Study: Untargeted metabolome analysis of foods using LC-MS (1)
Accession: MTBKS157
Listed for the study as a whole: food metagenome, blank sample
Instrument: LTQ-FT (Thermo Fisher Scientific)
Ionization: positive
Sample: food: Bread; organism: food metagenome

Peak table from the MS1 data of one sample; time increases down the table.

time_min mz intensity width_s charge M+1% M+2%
71.70 612.519 2.2e5 22 1 41 13
71.70 978.672 1.2e5 18 1 56 18
71.80 302.305 3.0e6 28 1 21 2
71.80 692.545 1.1e5 27 1 47 19
71.96 802.398 3.6e5 26 1 38 11
72.04 688.477 1.9e6 22 1 45 12
72.11 387.180 3.3e5 24 1 25 3
72.11 313.237 1.2e5 36 1 21 -
72.18 790.379 5.2e5 20 1 50 -
72.18 404.206 5.0e5 27 1 24 5
72.18 418.222 1.6e5 35 1 28 -
72.30 371.279 2.1e5 25 1 23 4
72.30 389.289 1.8e5 25 1 26 -
72.35 406.316 1.4e5 21 1 26 -
72.35 411.271 1.3e5 24 1 25 -
72.52 536.334 1.7e5 31 1 29 6
72.95 694.398 2.9e5 20 1 41 9
72.95 677.372 1.5e5 20 1 36 -
72.95 353.268 1.1e5 20 1 22 -
73.01 699.355 2.4e5 20 1 37 -
73.06 929.450 2.5e5 14 1 54 -
73.09 253.085 1.1e7 30 1 18 2
73.09 505.163 2.5e6 24 1 35 8
73.09 776.213 1.1e5 21 2 106 -
73.14 650.176 1.3e5 21 2 77 -
74.14 313.237 3.2e5 26 1 22 -
74.21 476.277 4.8e5 26 1 26 4
74.51 324.289 4.6e5 27 1 22 2
74.71 426.262 1.1e5 23 1 23 -
74.78 640.345 2.4e5 39 1 33 8
74.89 778.397 1.3e5 27 1 35 9
75.22 330.264 2.3e5 34 1 20 -
75.22 295.226 1.8e5 34 1 21 -
75.53 476.277 3.2e6 24 1 27 5
75.53 951.546 4.3e5 20 1 54 16
75.75 1154.664 1.5e5 18 1 58 21
75.81 679.390 7.7e5 25 1 37 9
75.81 661.379 3.8e5 22 1 37 9
75.81 355.284 3.6e5 22 1 24 -
75.81 499.327 2.0e5 22 1 32 -
75.81 517.337 1.3e5 22 1 33 7
75.88 696.416 9.7e5 22 1 37 10
75.88 701.372 1.7e5 28 1 36 10
76.23 640.345 1.8e6 36 1 33 8
77.35 696.416 2.2e6 29 1 38 9
77.35 679.390 1.6e6 22 1 36 9
77.35 355.284 1.2e6 22 1 23 3
77.35 517.337 7.7e5 22 1 33 6
77.35 661.379 3.6e5 22 1 38 8
77.35 701.372 2.0e5 40 1 37 12
77.35 1374.807 2.0e5 22 1 73 35
77.35 1357.775 1.7e5 22 1 73 31
77.35 452.277 1.4e5 29 1 21 6
77.83 468.308 2.6e5 36 1 25 5
77.96 315.253 1.4e6 26 1 19 2
77.96 685.418 1.9e5 16 1 35 42
77.96 332.279 1.1e5 26 1 18 -
78.04 297.242 1.6e5 26 1 20 -
78.04 667.445 1.5e5 19 1 40 8
78.04 337.235 1.2e5 29 1 21 -
78.51 480.308 4.3e5 37 1 25 5
78.51 295.226 2.0e5 29 1 21 -
78.59 330.264 1.7e5 29 1 20 -
78.59 997.626 1.1e5 33 1 52 16
78.66 518.324 3.4e6 37 1 30 6
78.73 1035.641 4.1e5 29 1 57 19
78.80 315.253 4.1e5 25 1 19 -
79.01 995.611 1.6e5 25 1 51 -
79.15 478.293 5.4e6 29 1 26 4
79.15 955.578 1.0e6 21 1 51 17
79.29 297.242 2.9e5 28 1 20 -
79.83 468.308 1.7e6 39 1 24 4
79.83 616.346 5.1e5 39 1 30 8
79.83 935.610 2.0e5 26 1 57 14
80.11 985.628 7.2e5 32 1 55 16
80.25 1220.896 1.2e5 34 1 67 -
80.31 518.324 2.2e7 46 1 30 6
80.31 1035.641 7.6e6 34 1 58 20
80.53 995.611 3.9e6 25 1 58 18
80.67 478.293 2.4e7 29 1 26 5
80.67 955.578 1.3e7 22 1 50 16
80.67 1432.870 5.1e5 22 1 78 35
80.84 1132.679 1.0e6 20 1 59 22
80.89 655.390 2.0e5 23 1 34 -
80.96 672.417 1.8e5 24 1 35 -
81.38 317.268 1.5e5 23 1 19 -
81.42 506.324 2.8e5 41 1 28 5
81.62 532.348 3.2e5 23 1 28 7
81.62 353.268 2.6e5 27 1 23 -
81.99 492.308 2.3e5 31 1 25 -
82.61 313.237 2.1e5 28 1 21 -
82.96 277.216 2.9e5 28 1 19 2
82.96 553.425 1.7e5 20 1 38 8
83.06 698.432 2.4e5 22 1 36 11
83.42 907.579 1.2e5 23 1 43 12
83.48 454.293 1.5e6 30 1 23 4
83.54 985.626 1.8e5 28 1 49 27
83.54 945.595 1.7e5 24 1 58 -
83.60 492.308 1.6e6 31 1 27 -
83.65 983.611 1.6e5 24 1 51 -
